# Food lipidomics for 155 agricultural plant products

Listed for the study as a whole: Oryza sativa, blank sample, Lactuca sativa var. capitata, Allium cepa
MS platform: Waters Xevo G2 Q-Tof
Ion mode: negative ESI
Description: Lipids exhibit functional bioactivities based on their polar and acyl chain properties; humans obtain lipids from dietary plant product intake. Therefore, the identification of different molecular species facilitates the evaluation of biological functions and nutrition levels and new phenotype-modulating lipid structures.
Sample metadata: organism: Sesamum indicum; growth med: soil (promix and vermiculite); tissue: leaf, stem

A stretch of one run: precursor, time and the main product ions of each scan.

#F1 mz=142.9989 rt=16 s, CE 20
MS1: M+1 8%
strong (>30%): 117.034

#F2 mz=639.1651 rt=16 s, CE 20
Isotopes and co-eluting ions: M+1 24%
strong (>30%): 202.021 299.020 300.032 314.042 315.050
medium (5-30%): 101.029 161.027 161.043 175.036 199.041 243.028 285.033 300.014 313.042

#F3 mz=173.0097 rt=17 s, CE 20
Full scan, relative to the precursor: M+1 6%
strong (>30%): 132.028

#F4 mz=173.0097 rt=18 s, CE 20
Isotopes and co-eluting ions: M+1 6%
strong (>30%): 132.026

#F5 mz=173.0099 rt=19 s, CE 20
strong (>30%): 132.021

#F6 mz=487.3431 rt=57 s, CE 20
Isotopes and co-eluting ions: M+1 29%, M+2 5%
strong (>30%): 487.349
medium (5-30%): 469.340
weak (<5%): 387.318 394.290 409.290 410.316 421.321 425.348 437.315 441.316 441.344 469.314 470.326

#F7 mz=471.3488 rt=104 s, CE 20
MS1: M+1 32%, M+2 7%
strong (>30%): 471.349
weak (<5%): 423.311

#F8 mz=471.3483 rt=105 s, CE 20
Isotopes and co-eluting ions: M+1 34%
strong (>30%): 471.348
weak (<5%): 373.268

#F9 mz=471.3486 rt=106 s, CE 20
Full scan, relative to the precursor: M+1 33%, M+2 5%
strong (>30%): 471.349
weak (<5%): 354.024

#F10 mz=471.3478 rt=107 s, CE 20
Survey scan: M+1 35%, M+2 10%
strong (>30%): 471.348
weak (<5%): 470.374 471.276

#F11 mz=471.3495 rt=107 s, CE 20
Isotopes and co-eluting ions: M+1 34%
strong (>30%): 471.347
weak (<5%): 389.239

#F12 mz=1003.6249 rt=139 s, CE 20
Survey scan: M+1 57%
strong (>30%): 119.915 217.073 501.306 750.197 955.581 1003.637
medium (5-30%): 133.937 219.846 442.477 457.316 493.898 551.287 840.421 909.500

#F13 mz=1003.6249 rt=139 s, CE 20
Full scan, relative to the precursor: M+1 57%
strong (>30%): 143.992 397.285 472.276 573.384 933.682

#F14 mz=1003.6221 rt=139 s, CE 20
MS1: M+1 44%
strong (>30%): 217.084
medium (5-30%): 349.850 398.281 457.325 458.326 527.154
weak (<5%): 217.035 217.124 217.203 253.028 458.132

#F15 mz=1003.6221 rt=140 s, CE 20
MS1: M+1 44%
strong (>30%): 141.509 217.074 285.046

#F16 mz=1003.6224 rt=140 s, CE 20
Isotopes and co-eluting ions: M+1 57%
strong (>30%): 281.246 311.281 916.607
medium (5-30%): 397.312 457.335 458.332

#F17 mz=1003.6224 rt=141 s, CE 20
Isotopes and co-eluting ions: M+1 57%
strong (>30%): 397.296 455.333 561.377 622.311

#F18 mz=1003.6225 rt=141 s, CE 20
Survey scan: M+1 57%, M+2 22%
strong (>30%): 501.289 761.618 966.508

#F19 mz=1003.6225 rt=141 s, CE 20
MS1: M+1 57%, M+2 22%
strong (>30%): 297.974 455.214 501.978 502.856 916.695

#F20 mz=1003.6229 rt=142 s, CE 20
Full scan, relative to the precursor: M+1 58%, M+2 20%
strong (>30%): 158.974 281.232 818.254 1000.912

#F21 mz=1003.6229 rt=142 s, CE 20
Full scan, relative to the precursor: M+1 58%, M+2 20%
strong (>30%): 397.295 458.317 501.522 545.169
medium (5-30%): 458.342

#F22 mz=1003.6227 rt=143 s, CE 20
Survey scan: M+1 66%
strong (>30%): 397.294 457.320 458.316
medium (5-30%): 106.873 113.024 161.086 193.882 281.246 397.327 406.201 501.054 501.311 624.224 934.580

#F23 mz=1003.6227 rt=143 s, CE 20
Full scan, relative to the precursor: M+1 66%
strong (>30%): 457.317 458.327 514.235 760.588

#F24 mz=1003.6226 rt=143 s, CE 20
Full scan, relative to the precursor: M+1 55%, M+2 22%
strong (>30%): 457.314 458.328 972.532
medium (5-30%): 122.047 211.032 397.280 459.335 501.305 546.025 884.574 920.439 999.828

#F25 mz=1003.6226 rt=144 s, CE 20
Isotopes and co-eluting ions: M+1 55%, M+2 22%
strong (>30%): 457.299 459.326 461.099 675.366 1003.615

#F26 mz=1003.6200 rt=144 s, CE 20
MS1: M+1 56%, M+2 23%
strong (>30%): 136.120 281.253 724.033

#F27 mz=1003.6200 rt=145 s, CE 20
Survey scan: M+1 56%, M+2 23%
strong (>30%): 1003.594

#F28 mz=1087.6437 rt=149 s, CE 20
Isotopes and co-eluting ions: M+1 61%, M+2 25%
strong (>30%): 305.258 323.257 439.310 499.337 543.327
medium (5-30%): 134.895 279.266 279.276 299.253 341.277 440.302 441.301 500.332 1087.651

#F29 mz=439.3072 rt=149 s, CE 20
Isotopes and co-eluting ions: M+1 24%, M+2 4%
strong (>30%): 279.273 305.247
medium (5-30%): 108.021 263.236 280.275 281.254 305.168 306.251
weak (<5%): 109.030 156.913 261.258 307.254

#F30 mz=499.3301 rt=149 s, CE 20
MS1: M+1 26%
strong (>30%): 279.264 305.249
medium (5-30%): 261.259 263.240 281.246 306.252 307.259 323.264 365.269 439.324
weak (<5%): 185.107 217.067 225.231 273.022

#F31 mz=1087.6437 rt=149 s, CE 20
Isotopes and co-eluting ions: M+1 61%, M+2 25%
strong (>30%): 439.307 440.316
medium (5-30%): 101.016 281.246 299.257 305.242 323.264 324.261 458.315 499.339 500.370

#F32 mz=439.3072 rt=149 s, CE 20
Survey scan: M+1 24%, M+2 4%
strong (>30%): 279.269 305.248
medium (5-30%): 108.025 263.240 281.239 306.251
weak (<5%): 109.030 264.237 280.266 280.283 281.254 305.372 307.256

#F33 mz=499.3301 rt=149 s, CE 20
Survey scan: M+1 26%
strong (>30%): 279.266 305.250
medium (5-30%): 280.279 281.247 299.254 306.251 323.263 366.280 439.293 440.296
weak (<5%): 239.237 282.240 361.273 365.263

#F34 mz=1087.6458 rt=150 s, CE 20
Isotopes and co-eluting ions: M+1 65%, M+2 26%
strong (>30%): 439.310
medium (5-30%): 279.281 305.247 305.279 306.240 440.304 499.346
weak (<5%): 238.970 280.273 323.266 324.267 341.269 543.297 919.947

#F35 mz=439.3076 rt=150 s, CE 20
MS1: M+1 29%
strong (>30%): 305.248
medium (5-30%): 108.021 263.242 279.269 306.252
weak (<5%): 109.029 280.272 281.247

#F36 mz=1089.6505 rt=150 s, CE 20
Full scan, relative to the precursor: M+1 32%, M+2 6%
strong (>30%): 279.275 305.250 306.246 306.262 306.319 323.258 324.295 325.264 439.293
medium (5-30%): 325.288 440.330 441.310 508.793 518.765

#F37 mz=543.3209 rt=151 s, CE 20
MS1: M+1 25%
strong (>30%): 108.027 273.163 279.265 305.252 306.253
medium (5-30%): 251.169 280.281 281.235 292.058 305.218 323.258 379.271 379.294

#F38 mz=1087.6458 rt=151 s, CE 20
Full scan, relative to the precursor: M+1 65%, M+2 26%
strong (>30%): 323.269 439.306 440.278
medium (5-30%): 139.015 279.274 305.259 365.265 439.273 499.285 499.324 500.338 543.312 544.326 604.360

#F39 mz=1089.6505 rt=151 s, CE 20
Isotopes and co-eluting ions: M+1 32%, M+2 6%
strong (>30%): 439.285 439.321 440.305
medium (5-30%): 279.267 282.259 305.257 323.262 381.296 499.317 501.339

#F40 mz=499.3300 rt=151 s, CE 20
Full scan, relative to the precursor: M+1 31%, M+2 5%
strong (>30%): 279.270 305.250 306.247
medium (5-30%): 109.031 264.242 280.272 281.241 281.258 282.249 306.204 307.255 323.256 323.270 379.288

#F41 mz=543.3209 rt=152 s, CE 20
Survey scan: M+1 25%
strong (>30%): 279.275 305.252
medium (5-30%): 109.030 281.239 281.280 323.240 323.263 324.260 365.280

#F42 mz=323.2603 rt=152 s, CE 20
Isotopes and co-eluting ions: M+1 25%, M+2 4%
strong (>30%): 323.264
medium (5-30%): 279.236 280.238
weak (<5%): 111.011 120.051 183.003 279.267 281.253

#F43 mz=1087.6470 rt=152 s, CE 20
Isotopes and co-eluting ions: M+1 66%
strong (>30%): 439.310 499.324
medium (5-30%): 279.273 305.246 323.259 440.310 500.338 543.318
weak (<5%): 226.221 281.245 299.255 324.266 342.275 441.319

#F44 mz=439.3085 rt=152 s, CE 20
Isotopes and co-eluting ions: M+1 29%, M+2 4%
strong (>30%): 279.266 305.249 306.251
medium (5-30%): 108.020 263.237 281.248
weak (<5%): 264.239 280.271 307.257

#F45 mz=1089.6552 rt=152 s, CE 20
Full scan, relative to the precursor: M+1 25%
strong (>30%): 305.235 323.256 439.295 439.312 440.313
medium (5-30%): 279.273 299.254 306.249 306.275 324.243 342.279 499.328 545.203 1005.542

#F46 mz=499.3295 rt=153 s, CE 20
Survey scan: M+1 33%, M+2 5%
strong (>30%): 305.248
medium (5-30%): 279.268 280.282 281.247 299.265 306.253 323.265 365.279
weak (<5%): 108.020 263.246 281.257 282.263 324.267 439.295

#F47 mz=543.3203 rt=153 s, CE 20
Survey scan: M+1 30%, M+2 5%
strong (>30%): 108.022 263.252 279.266 305.246 305.264 323.257
medium (5-30%): 107.049 281.253 306.246 325.273 439.302

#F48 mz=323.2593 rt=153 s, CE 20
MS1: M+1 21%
strong (>30%): 279.231 279.265
medium (5-30%): 280.240 280.266 282.243 305.250

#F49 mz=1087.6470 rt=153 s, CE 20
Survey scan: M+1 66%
strong (>30%): 439.301 440.317
medium (5-30%): 279.273 281.252 305.247 305.275 306.264 323.246 323.265 324.257 499.347 543.324
weak (<5%): 365.272 441.302

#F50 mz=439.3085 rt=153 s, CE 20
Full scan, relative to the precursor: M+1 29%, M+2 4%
strong (>30%): 279.270 305.251
medium (5-30%): 108.022 263.238 280.272 281.247 306.252
weak (<5%): 109.030 261.267 264.245 307.259

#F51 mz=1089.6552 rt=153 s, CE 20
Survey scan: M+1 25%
strong (>30%): 279.268 306.243 439.315 440.317
medium (5-30%): 280.273 281.244 324.262 336.928 441.311 459.314 499.333 500.316
weak (<5%): 305.250 380.297

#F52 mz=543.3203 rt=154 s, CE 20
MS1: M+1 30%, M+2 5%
strong (>30%): 217.076 279.268 305.242
medium (5-30%): 280.259 281.247 323.229 323.259 324.261 379.310 412.083

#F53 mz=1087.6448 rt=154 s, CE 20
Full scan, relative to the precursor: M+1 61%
strong (>30%): 439.308 1087.648
medium (5-30%): 279.272 305.246 440.315 499.334 500.330 543.319 544.329 633.366
weak (<5%): 280.266 299.242 341.281 642.077

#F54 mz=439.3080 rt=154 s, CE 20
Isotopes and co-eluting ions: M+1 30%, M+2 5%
strong (>30%): 279.269 305.248
medium (5-30%): 108.020 263.239 280.272 306.251
weak (<5%): 109.030 281.251 299.972 307.252

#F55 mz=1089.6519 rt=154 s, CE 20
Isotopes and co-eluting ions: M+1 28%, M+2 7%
strong (>30%): 439.309
medium (5-30%): 279.265 279.280 280.283 299.259 305.233 323.275 440.297 440.326
weak (<5%): 222.945 314.041 544.300 544.330

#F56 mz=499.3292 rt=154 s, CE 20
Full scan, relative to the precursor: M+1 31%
strong (>30%): 279.273 305.247
medium (5-30%): 263.229 263.247 281.247 305.201 306.256 307.251 323.261
weak (<5%): 280.275 282.255 299.255

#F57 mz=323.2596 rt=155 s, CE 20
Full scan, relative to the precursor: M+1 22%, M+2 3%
strong (>30%): 323.263
medium (5-30%): 159.880 253.250 279.233
weak (<5%): 180.843 183.019 254.268 261.259 263.252 277.266 279.265

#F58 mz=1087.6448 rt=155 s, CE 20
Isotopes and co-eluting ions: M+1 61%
strong (>30%): 439.316
medium (5-30%): 280.276 282.243 305.250 323.266 440.145 440.319 441.302 499.321 500.318 743.578 809.450
weak (<5%): 441.348 870.489

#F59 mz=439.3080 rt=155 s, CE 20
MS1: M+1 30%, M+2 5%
strong (>30%): 279.268 305.250 306.254
medium (5-30%): 108.023 263.229 280.272
weak (<5%): 109.030 263.245 280.293 281.250 307.256

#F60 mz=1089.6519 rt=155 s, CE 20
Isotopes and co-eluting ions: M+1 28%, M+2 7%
strong (>30%): 279.246 294.982 439.301 499.327
medium (5-30%): 282.265 286.890 323.294 439.353 440.304

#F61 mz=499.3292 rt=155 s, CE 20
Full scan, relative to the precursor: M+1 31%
strong (>30%): 279.273 305.250 306.253
medium (5-30%): 101.027 280.279 281.280 299.261 323.272 439.323
weak (<5%): 266.101 281.230 282.250 284.259 307.230

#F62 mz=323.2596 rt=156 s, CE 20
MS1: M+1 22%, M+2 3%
strong (>30%): 323.264
medium (5-30%): 134.899 136.049 279.225 279.243 281.241 305.260

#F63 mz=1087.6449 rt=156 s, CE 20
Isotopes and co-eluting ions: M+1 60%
strong (>30%): 439.306
medium (5-30%): 240.897 323.220 323.273 440.316 499.330 499.362 500.341
weak (<5%): 115.072 279.268 299.268 305.243 543.329 1001.541

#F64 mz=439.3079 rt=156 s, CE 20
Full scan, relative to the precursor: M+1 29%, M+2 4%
strong (>30%): 305.248 306.253
medium (5-30%): 108.025 225.233 263.235 279.264 279.282 280.273 281.247
weak (<5%): 109.034 281.264

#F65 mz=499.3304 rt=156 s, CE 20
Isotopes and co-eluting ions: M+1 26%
strong (>30%): 279.278 281.245 305.246
medium (5-30%): 163.009 279.247 280.286 282.246 306.232 306.249 323.264 365.284 379.280 439.310

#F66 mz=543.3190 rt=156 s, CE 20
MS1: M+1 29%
strong (>30%): 170.896 188.878 289.198 306.256 323.267

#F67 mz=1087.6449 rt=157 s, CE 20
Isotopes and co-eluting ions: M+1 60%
strong (>30%): 439.309 521.287
medium (5-30%): 280.274 281.240 306.246 323.259 324.277 379.286 439.339 521.405
weak (<5%): 521.346

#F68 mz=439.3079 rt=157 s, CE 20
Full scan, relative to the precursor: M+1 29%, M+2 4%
strong (>30%): 305.250
medium (5-30%): 109.031 279.266 281.254 306.249 306.268 306.293 324.276
weak (<5%): 109.021 115.042 264.246 281.239 281.285 335.125

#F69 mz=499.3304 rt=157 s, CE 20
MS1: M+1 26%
strong (>30%): 305.255
medium (5-30%): 108.001 173.928 263.245 279.262 281.252 281.279 305.231 306.239 306.268 323.279

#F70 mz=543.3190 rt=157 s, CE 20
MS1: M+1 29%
strong (>30%): 221.018 280.264 471.131

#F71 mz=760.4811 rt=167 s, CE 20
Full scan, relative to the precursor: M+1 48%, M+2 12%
strong (>30%): 255.236 293.173 325.205 760.489
medium (5-30%): 249.191 256.235 256.258 275.167 276.173 281.221 293.267 293.314 326.214 452.272

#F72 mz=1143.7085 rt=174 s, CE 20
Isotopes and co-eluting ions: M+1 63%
strong (>30%): 467.337 571.359
medium (5-30%): 101.026 258.024 309.284 327.276 351.289 468.344 527.326 527.365 528.367 1083.317 1126.374
weak (<5%): 333.290

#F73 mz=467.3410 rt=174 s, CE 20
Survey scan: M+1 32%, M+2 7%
strong (>30%): 307.308 333.283 334.278
medium (5-30%): 108.018 291.268 309.273 335.282
weak (<5%): 108.025 178.840 307.262 335.379 407.311

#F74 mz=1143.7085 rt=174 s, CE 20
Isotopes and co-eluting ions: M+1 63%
strong (>30%): 104.046 310.092 333.296 351.306 467.326 467.353 468.333 527.360
medium (5-30%): 309.272 333.271 351.285 352.298 1120.557

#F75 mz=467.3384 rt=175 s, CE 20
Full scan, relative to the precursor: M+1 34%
strong (>30%): 333.281
medium (5-30%): 307.302 333.325 334.282 335.281
weak (<5%): 108.013 108.020 153.096 261.210 291.275 308.305 309.285 334.322

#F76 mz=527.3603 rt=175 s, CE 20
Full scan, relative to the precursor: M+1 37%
strong (>30%): 333.280
medium (5-30%): 101.025 178.846 266.900 273.176 307.305 327.292 333.227 333.389 334.278 351.271 351.293
weak (<5%): 310.280 334.301

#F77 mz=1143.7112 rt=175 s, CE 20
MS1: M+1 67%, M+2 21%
strong (>30%): 467.336 467.369 468.346
medium (5-30%): 334.272 469.345 528.389 631.333 1036.626 1055.567

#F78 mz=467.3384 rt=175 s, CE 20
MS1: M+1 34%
strong (>30%): 333.281
medium (5-30%): 291.269 307.297 334.282
weak (<5%): 108.018 237.230 289.289 308.289 309.280 309.314 333.383 335.289

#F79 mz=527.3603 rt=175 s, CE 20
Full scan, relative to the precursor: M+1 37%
strong (>30%): 309.275 333.278
medium (5-30%): 108.018 223.174 291.201 292.190 307.301 308.304 351.295 468.344

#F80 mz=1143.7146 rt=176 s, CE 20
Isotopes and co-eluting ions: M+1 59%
strong (>30%): 467.347 467.536 468.342 527.379 528.371
medium (5-30%): 177.793 307.303 333.266 333.295 351.293 527.342 538.718 938.566 1070.594

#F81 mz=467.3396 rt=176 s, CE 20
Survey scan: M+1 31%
strong (>30%): 307.302 333.281 334.279
medium (5-30%): 108.019 109.032 291.276 308.327 407.332
weak (<5%): 108.026 285.218 292.267 304.359 308.305 315.304

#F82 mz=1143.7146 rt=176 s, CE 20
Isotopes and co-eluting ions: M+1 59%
strong (>30%): 467.350 469.323
medium (5-30%): 307.307 369.327 406.052 527.357

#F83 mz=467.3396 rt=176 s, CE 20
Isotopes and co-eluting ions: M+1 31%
strong (>30%): 333.281 334.285
medium (5-30%): 291.264 307.285 307.305
weak (<5%): 108.016 109.020 181.921 292.263 293.266 308.303 308.324 319.299 335.300

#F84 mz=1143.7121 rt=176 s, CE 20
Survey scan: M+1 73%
strong (>30%): 467.332 527.362 1093.487
medium (5-30%): 308.299 309.294 333.269 351.321 468.328 468.359 527.250 528.390 528.612 571.372 905.307

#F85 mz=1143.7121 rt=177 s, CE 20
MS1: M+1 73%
strong (>30%): 130.164 307.298 467.338 738.360
medium (5-30%): 193.885 469.337

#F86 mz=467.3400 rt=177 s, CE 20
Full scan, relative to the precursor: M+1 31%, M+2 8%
strong (>30%): 333.283
medium (5-30%): 108.018 291.271 307.289 307.307 308.305 310.277 334.265 334.299 335.279

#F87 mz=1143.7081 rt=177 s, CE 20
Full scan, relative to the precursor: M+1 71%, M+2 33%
strong (>30%): 351.294 467.336 468.340 527.349 571.349
medium (5-30%): 160.907 307.305 309.290 467.307 528.364 572.360 614.336 1062.464 1089.231

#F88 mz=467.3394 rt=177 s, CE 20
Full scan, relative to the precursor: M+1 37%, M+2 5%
strong (>30%): 333.288
medium (5-30%): 132.064 307.299 308.293 334.284
weak (<5%): 260.771 291.271 309.277 335.292 407.320

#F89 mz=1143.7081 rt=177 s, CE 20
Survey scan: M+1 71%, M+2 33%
strong (>30%): 134.848 307.292 333.288 467.325 467.367

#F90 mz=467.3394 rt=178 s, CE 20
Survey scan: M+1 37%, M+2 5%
strong (>30%): 333.281
medium (5-30%): 291.268 309.282 334.280 334.302 335.290
weak (<5%): 307.312 333.233 335.205

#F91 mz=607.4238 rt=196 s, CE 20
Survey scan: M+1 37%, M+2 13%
strong (>30%): 135.400 146.333
medium (5-30%): 123.822
